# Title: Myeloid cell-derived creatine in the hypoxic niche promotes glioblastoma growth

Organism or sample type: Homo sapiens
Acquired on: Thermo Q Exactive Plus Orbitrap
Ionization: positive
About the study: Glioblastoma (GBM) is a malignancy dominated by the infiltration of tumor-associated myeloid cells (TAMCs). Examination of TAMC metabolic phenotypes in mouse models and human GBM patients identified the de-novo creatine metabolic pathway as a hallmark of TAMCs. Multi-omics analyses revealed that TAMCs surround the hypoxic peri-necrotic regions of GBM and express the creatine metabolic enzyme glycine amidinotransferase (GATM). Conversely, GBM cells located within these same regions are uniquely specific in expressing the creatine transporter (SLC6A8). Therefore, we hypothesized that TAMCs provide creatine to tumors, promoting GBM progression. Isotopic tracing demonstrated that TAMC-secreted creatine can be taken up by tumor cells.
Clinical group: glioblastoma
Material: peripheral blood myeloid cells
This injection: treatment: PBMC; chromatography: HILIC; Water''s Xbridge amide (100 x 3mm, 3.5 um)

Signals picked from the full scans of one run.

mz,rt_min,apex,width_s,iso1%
488.3580,12.13,2.2e4,38,-
654.8124,12.13,2.2e4,12,-
536.8557,12.13,2.2e4,12,-
414.8838,12.13,2.1e4,12,-
258.8970,12.13,2.0e4,12,-
357.9338,12.13,2.0e4,10,-
156.1019,12.13,1.9e4,42,-
498.7804,12.13,1.9e4,8,-
574.7743,12.13,1.9e4,10,-
290.2325,12.13,1.8e4,20,-
558.8372,12.13,1.5e4,12,-
283.1751,12.13,1.5e4,16,-
83.0687,12.13,1.2e4,12,-
118.1226,12.13,8.7e3,12,-
438.8423,12.16,2.2e5,14,-
297.9907,12.16,1.4e5,14,-
489.1147,12.16,1.3e5,8,-
338.9014,12.16,1.2e5,18,-
414.8966,12.16,9.9e4,14,-
436.8787,12.16,9.8e4,16,-
460.8243,12.16,8.8e4,14,-
476.7981,12.16,8.1e4,12,-
454.8159,12.16,7.7e4,12,-
272.8728,12.16,6.2e4,16,-
452.8537,12.16,5.4e4,14,-
610.8496,12.16,5.0e4,12,-
340.9016,12.16,4.9e4,14,-
528.8379,12.16,4.3e4,12,-
160.9200,12.16,4.3e4,16,-
708.8257,12.16,3.7e4,10,-
536.8195,12.16,3.4e4,10,-
531.8639,12.16,3.2e4,12,-
552.9621,12.16,2.9e4,12,-
730.8066,12.16,2.4e4,12,-
378.9405,12.16,2.3e4,8,-
724.7979,12.16,2.2e4,8,-
746.7799,12.16,2.2e4,10,-
478.8346,12.16,2.0e4,14,-
596.7562,12.16,2.0e4,10,-
512.8741,12.16,2.0e4,10,-
396.8316,12.16,1.8e4,12,-
93.0448,12.16,1.5e4,10,-
332.8844,12.16,1.3e4,10,-
280.9642,12.19,2.9e5,16,-
433.8867,12.19,1.1e5,14,-
416.8602,12.19,9.2e4,12,-
318.9198,12.19,7.3e4,14,-
204.0866,12.19,5.8e4,10,-
336.8939,12.19,4.6e4,10,-
370.8496,12.19,4.0e4,18,-
196.9609,12.19,3.2e4,12,-
648.8026,12.19,3.0e4,10,-
438.8790,12.19,2.9e4,14,-
200.9978,12.19,2.7e4,10,-
218.0244,12.19,2.1e4,10,-
164.0918,12.19,1.6e4,18,-
580.7816,12.19,1.4e4,10,-
302.0634,12.23,9.4e4,12,-
584.0887,12.23,7.6e4,8,-
116.0107,12.23,6.4e4,16,-
353.9206,12.23,6.4e4,10,-
507.9186,12.23,6.0e4,12,-
336.1401,12.23,4.7e4,8,-
409.9410,12.23,4.7e4,14,-
605.8949,12.23,4.2e4,12,-
395.9675,12.23,3.8e4,12,-
703.8696,12.23,3.6e4,8,-
311.9644,12.23,3.3e4,10,-
443.9968,12.23,3.3e4,16,-
284.0529,12.23,3.0e4,8,-
392.9148,12.23,2.9e4,8,-
140.0107,12.23,2.6e4,10,-
67.0292,12.23,2.6e4,46,-
380.8577,12.23,2.3e4,14,-
588.8678,12.23,2.0e4,10,-
213.9875,12.23,1.8e4,8,-
498.8997,12.23,1.4e4,12,-
373.9110,12.26,9.6e4,24,-
430.8608,12.26,7.5e4,40,-
447.0674,12.29,3.2e5,8,-
744.9335,12.33,3.2e5,18,20
132.0655,12.33,2.8e5,20,-
722.9513,12.33,2.5e5,16,-
662.9302,12.33,1.4e5,18,-
842.9084,12.33,1.2e5,18,-
611.0003,12.33,1.0e5,18,-
77.0709,12.33,9.4e4,62,-
570.9617,12.33,9.4e4,18,-
766.9139,12.33,8.0e4,16,-
316.9608,12.33,7.8e4,88,-
586.9356,12.33,5.1e4,20,-
708.9770,12.33,5.1e4,16,-
293.1559,12.33,4.5e4,14,-
174.1125,12.33,4.4e4,26,-
69.4406,12.33,4.2e4,12,-
212.0431,12.33,4.1e4,10,-
126.0662,12.33,3.1e4,18,-
73.2733,12.36,2.3e5,14,-
646.9565,12.36,1.4e5,18,-
511.0208,12.36,1.1e5,12,-
665.0743,12.36,7.4e4,10,-
760.9045,12.36,6.4e4,14,-
77.8003,12.36,6.3e4,12,-
273.1209,12.36,6.1e4,16,-
107.2540,12.36,4.2e4,8,-
179.0636,12.36,3.2e4,26,-
293.1152,12.39,3.5e5,16,-
349.0555,12.39,3.2e5,12,-
369.0003,12.39,3.1e5,14,-
395.0583,12.39,3.0e5,12,-
376.0641,12.39,1.8e5,12,-
496.0634,12.39,1.7e5,10,-
408.0921,12.39,9.1e4,14,-
879.0156,12.39,8.6e4,14,-
683.0621,12.39,8.1e4,12,-
293.1249,12.39,7.2e4,8,-
348.0708,12.39,7.0e4,14,-
472.9854,12.39,7.0e4,14,-
260.0109,12.39,6.2e4,38,-
83.0584,12.39,5.8e4,18,-
298.0966,12.39,5.3e4,32,-
73.4525,12.39,5.1e4,8,-
181.0971,12.39,4.2e4,18,-
261.3180,12.39,3.9e4,10,-
155.0815,12.39,3.8e4,26,-
114.0549,12.39,3.6e4,28,-
433.0145,12.42,2.9e5,14,-
564.9545,12.42,2.2e5,18,-
293.1118,12.42,1.9e5,20,-
293.0759,12.42,1.4e5,16,-
394.0528,12.42,1.3e5,14,-
530.9914,12.42,1.1e5,16,-
328.0818,12.42,1.1e5,12,-
247.0925,12.42,9.3e4,16,-
781.0392,12.42,7.2e4,12,-
246.2369,12.42,6.5e4,16,-
531.0359,12.42,6.2e4,12,-
82.7599,12.42,5.1e4,12,-
279.0054,12.46,1.2e5,30,-
218.9841,12.46,8.2e4,70,-
297.9994,12.46,3.4e4,24,-
309.0943,12.49,4.8e4,6,-
67.0292,12.49,3.3e4,14,-
74.0600,12.52,2.9e5,32,-
324.0589,12.56,4.9e4,12,-
414.8966,12.56,3.5e4,24,-
174.1278,12.56,2.0e4,38,-
194.1288,12.56,1.9e4,66,-
310.0086,12.59,1.4e5,10,-
450.0184,12.59,1.3e5,14,-
106.0457,12.59,8.1e4,101,-
354.8758,12.59,7.8e4,52,-
465.9921,12.59,5.8e4,14,-
436.8786,12.59,5.5e4,24,-
438.8424,12.59,5.1e4,22,-
433.8870,12.59,3.6e4,20,-
454.8162,12.59,3.3e4,24,-
460.8243,12.59,3.0e4,12,-
353.9205,12.59,2.7e4,20,-
416.8602,12.59,2.5e4,20,-
156.1131,12.59,2.5e4,48,-
151.0615,12.59,1.7e4,20,-
372.3469,12.59,1.5e4,34,-
387.1797,12.59,1.5e4,68,-
200.2372,12.59,1.4e4,28,-
297.9907,12.62,7.2e4,30,-
476.7980,12.62,4.0e4,22,-
358.8757,12.62,3.0e4,40,-
336.8939,12.62,2.1e4,24,-
258.8972,12.62,1.9e4,52,-
106.0515,12.62,1.7e4,14,-
378.9403,12.62,1.5e4,10,-
280.9642,12.66,1.2e5,36,-
144.9821,12.66,5.0e4,80,-
395.9671,12.66,3.1e4,20,-
670.7858,12.66,2.8e4,50,-
478.8348,12.66,2.7e4,56,-
400.9227,12.66,2.6e4,46,-
416.8968,12.66,2.2e4,44,-
218.9430,12.66,2.2e4,22,-
140.0706,12.66,1.9e4,54,-
132.0968,12.66,1.8e4,16,-
335.9554,12.66,1.6e4,58,-
302.9460,12.69,1.6e5,34,-
364.0650,12.69,9.0e4,12,-
338.9015,12.69,6.6e4,38,-
360.8836,12.69,5.8e4,50,-
534.8557,12.69,2.4e4,32,-
632.8308,12.69,2.0e4,18,-
626.8168,12.69,1.7e4,18,-
692.7668,12.69,1.7e4,24,-
106.0517,12.69,1.1e4,22,-
74.0600,12.72,3.0e5,24,-
240.9249,12.72,1.5e5,66,-
452.8537,12.72,4.4e4,28,-
648.8025,12.72,2.7e4,32,-
374.8497,12.72,1.9e4,56,-
80.0369,12.72,1.7e4,20,-
686.7578,12.72,1.5e4,34,-
83.0686,12.72,1.3e4,18,-
498.8999,12.72,1.3e4,14,-
96.0637,12.76,4.2e4,223,-
370.8499,12.76,3.9e4,58,-
89.0708,12.76,3.3e4,24,-
146.9803,12.76,2.2e4,44,-
752.7877,12.76,1.4e4,24,-
301.1869,12.76,1.3e4,18,-
161.0920,12.76,1.3e4,30,-
256.8989,12.79,2.3e5,66,-
435.3159,12.79,1.4e5,97,-
318.9199,12.79,7.2e4,52,-
458.8611,12.79,5.8e4,44,-
422.9048,12.79,3.9e4,46,-
572.8112,12.79,3.9e4,50,-
324.9279,12.79,2.9e4,50,-
186.9954,12.79,2.2e4,73,-
138.9383,12.79,1.8e4,34,-
160.1161,12.79,1.8e4,77,-
414.8838,12.79,1.7e4,32,-
98.0600,12.79,1.6e4,22,-
492.7718,12.79,1.6e4,32,-
345.2310,12.79,1.6e4,36,-
204.0868,12.79,1.5e4,16,-
596.7571,12.79,1.4e4,24,-
125.0902,12.79,1.4e4,18,-
151.1230,12.79,1.2e4,28,-
274.8710,12.79,9.4e3,12,-
474.8350,12.83,1.2e5,56,-
281.9515,12.83,2.6e4,56,-
558.8367,12.83,2.4e4,54,-
161.9927,12.83,2.0e4,32,-
654.8129,12.83,1.8e4,28,-
300.9834,12.83,1.8e4,50,-
676.7895,12.83,1.7e4,16,-
75.0634,12.83,1.5e4,52,-
286.2391,12.83,1.1e4,12,-
254.1598,12.86,2.2e4,50,-
612.7297,12.86,1.0e4,16,-
578.8174,12.86,9.8e3,14,-
83.0579,12.89,5.3e4,72,-
340.0807,12.89,2.5e4,8,-
768.7608,12.89,1.7e4,22,-
806.7164,12.89,1.0e4,16,-
520.8817,12.93,3.7e4,54,-
588.7840,12.93,2.9e4,52,-
594.7921,12.93,2.3e4,54,-
382.8653,12.93,2.0e4,40,-
542.8640,12.93,1.4e4,42,-
344.3156,12.93,1.3e4,28,-
556.8356,12.96,2.4e4,52,-
506.7822,12.96,2.0e4,54,-
574.8105,12.96,1.9e4,58,-
261.0371,12.96,1.7e4,24,-
154.0974,12.96,1.7e4,95,-
93.0447,12.96,1.5e4,36,-
480.8424,12.99,1.9e4,38,-
150.1125,12.99,1.5e4,44,-
190.1074,12.99,1.4e4,42,-
218.1387,12.99,1.1e4,14,-
438.8789,13.03,4.0e4,70,-
496.8171,13.03,3.6e4,62,-
356.8753,13.03,2.6e4,75,-
225.0012,13.03,1.9e4,48,-
132.0848,13.03,1.5e4,32,-
124.0393,13.03,1.3e4,22,-
149.0709,13.03,1.3e4,34,-
106.0525,13.03,1.3e4,8,-
248.1857,13.03,1.2e4,72,-
262.9069,13.06,8.5e4,77,-
376.8576,13.06,7.8e4,72,-
272.8729,13.06,7.0e4,72,-
490.8094,13.06,6.6e4,62,-
392.8318,13.06,5.2e4,70,-
405.0092,13.06,3.4e4,18,-
610.7653,13.06,2.3e4,46,-
442.9649,13.06,2.1e4,14,-
81.0424,13.06,1.8e4,18,-
91.0947,13.06,1.5e4,70,-
502.3742,13.06,1.4e4,30,-
411.8670,13.06,1.3e4,30,-
721.5057,13.06,1.1e4,40,-
422.0358,13.09,1.9e5,18,9
249.0718,13.09,6.6e4,10,-
426.9912,13.09,4.1e4,12,-
89.0708,13.09,2.7e4,10,-
437.0430,13.09,2.6e4,22,-
436.3184,13.09,2.0e4,54,-
516.7906,13.09,1.9e4,52,-
332.8845,13.09,1.5e4,70,-
248.1700,13.09,1.3e4,28,-
83.0400,13.09,1.1e4,28,-
158.9219,13.13,3.9e5,290,-
278.8808,13.13,1.6e5,185,-
330.0728,13.13,4.4e4,131,-
536.8559,13.13,3.2e4,52,-
380.8577,13.13,2.6e4,60,-
494.8085,13.13,2.3e4,50,-
208.1332,13.13,2.2e4,133,-
708.7413,13.13,1.6e4,36,-
290.2688,13.13,1.5e4,44,-
212.8518,13.13,1.5e4,14,-
211.1077,13.13,1.2e4,34,-
274.8709,13.13,1.2e4,22,-
185.1284,13.16,1.9e4,101,-
142.1227,13.16,1.9e4,56,-
197.1284,13.16,1.3e4,34,-
310.1145,13.16,9.8e3,12,-
534.7725,13.16,9.5e3,14,-
142.0263,13.19,1.7e5,8,-
276.2169,13.19,1.8e4,44,-
133.0760,13.19,1.5e4,64,-
64.0177,13.19,1.4e4,10,-
126.0913,13.19,1.2e4,30,-
433.2833,13.23,1.6e4,50,-
280.8787,13.23,1.4e4,14,-
552.4107,13.23,1.3e4,54,-
340.9017,13.26,4.9e4,68,-
528.7642,13.26,2.1e4,77,-
367.0937,13.26,1.6e4,34,-
354.8661,13.26,1.1e4,12,-
74.0600,13.30,2.7e5,16,-
137.0589,13.30,1.8e4,73,-
398.8395,13.33,3.7e4,119,-
89.0708,13.33,3.5e4,24,-
175.1078,13.33,1.5e4,38,-
492.8069,13.33,1.5e4,34,-
310.0868,13.33,1.3e4,48,-
207.1127,13.33,1.2e4,24,-
396.8317,13.36,3.2e4,62,-
395.8927,13.36,2.1e4,50,-
257.1790,13.36,1.6e4,66,-
476.8343,13.36,1.5e4,38,-
372.3471,13.36,1.5e4,26,-
83.0650,13.36,9.2e3,12,-
512.7913,13.40,3.6e4,56,-
102.0662,13.40,1.8e4,155,-
118.1225,13.40,1.5e4,14,-
452.8420,13.40,1.4e4,16,-
85.0760,13.40,1.1e4,20,-
265.2124,13.43,1.7e4,38,-
342.2119,13.43,1.1e4,22,-
62.9819,13.46,1.9e4,87,-
98.0600,13.46,1.4e4,26,-
74.0600,13.50,2.9e5,12,-
532.7649,13.50,1.2e4,34,-
147.9980,13.50,1.1e4,18,-
495.8954,13.53,3.6e4,30,-
345.9880,13.53,1.7e4,38,-
375.9360,13.53,1.6e4,18,-
344.3156,13.53,1.5e4,28,-
134.1062,13.53,1.4e4,44,-
100.0393,13.56,2.0e4,70,-
321.1308,13.56,1.8e4,73,-
288.2536,13.56,1.7e4,105,-
501.9023,13.56,1.6e4,12,-
359.9618,13.56,1.6e4,30,-
161.0920,13.56,1.4e4,46,-
598.0678,13.60,6.7e4,8,-
479.9206,13.60,2.5e4,38,-
114.8927,13.60,2.2e4,16,-
183.0529,13.60,1.8e4,42,-
214.8360,13.60,1.6e4,12,-
149.0709,13.60,1.5e4,46,-
322.0767,13.63,2.4e5,10,-
283.9671,13.63,6.4e4,40,-
344.0587,13.63,6.2e4,10,-
360.0327,13.63,4.7e4,10,-
142.0204,13.63,3.6e4,16,-
142.0312,13.63,2.1e4,18,-
164.1281,13.63,1.7e4,28,-
142.0339,13.63,1.5e4,22,-
106.0507,13.63,1.5e4,28,-
190.1437,13.63,1.3e4,50,-
299.9410,13.66,8.6e4,44,-
305.0272,13.66,3.6e4,26,-
381.9437,13.66,2.8e4,30,-
181.9804,13.66,2.0e4,36,-
298.1859,13.66,1.8e4,99,-
290.2690,13.66,1.3e4,20,-
280.8788,13.66,9.3e3,14,-
164.0082,13.70,2.5e5,38,-
179.9822,13.70,2.2e5,40,-
205.0349,13.70,1.4e5,40,-
337.8968,13.70,3.3e4,42,-
321.0011,13.70,2.0e4,28,-
574.8108,13.70,1.6e4,28,-
151.0616,13.70,1.5e4,20,-
361.9622,13.70,1.4e4,16,-
341.2180,13.70,1.4e4,34,-
502.3735,13.70,1.1e4,12,-
283.0455,13.73,1.2e5,28,-
201.9641,13.73,9.2e4,48,-
77.0710,13.73,7.5e4,42,-
628.3472,13.73,6.5e4,10,82
217.9381,13.73,3.9e4,44,-
261.9854,13.73,3.7e4,32,-
203.1503,13.73,3.4e4,22,-
517.8767,13.73,2.8e4,46,-
263.0278,13.73,2.6e4,173,-
143.0235,13.73,2.2e4,40,-
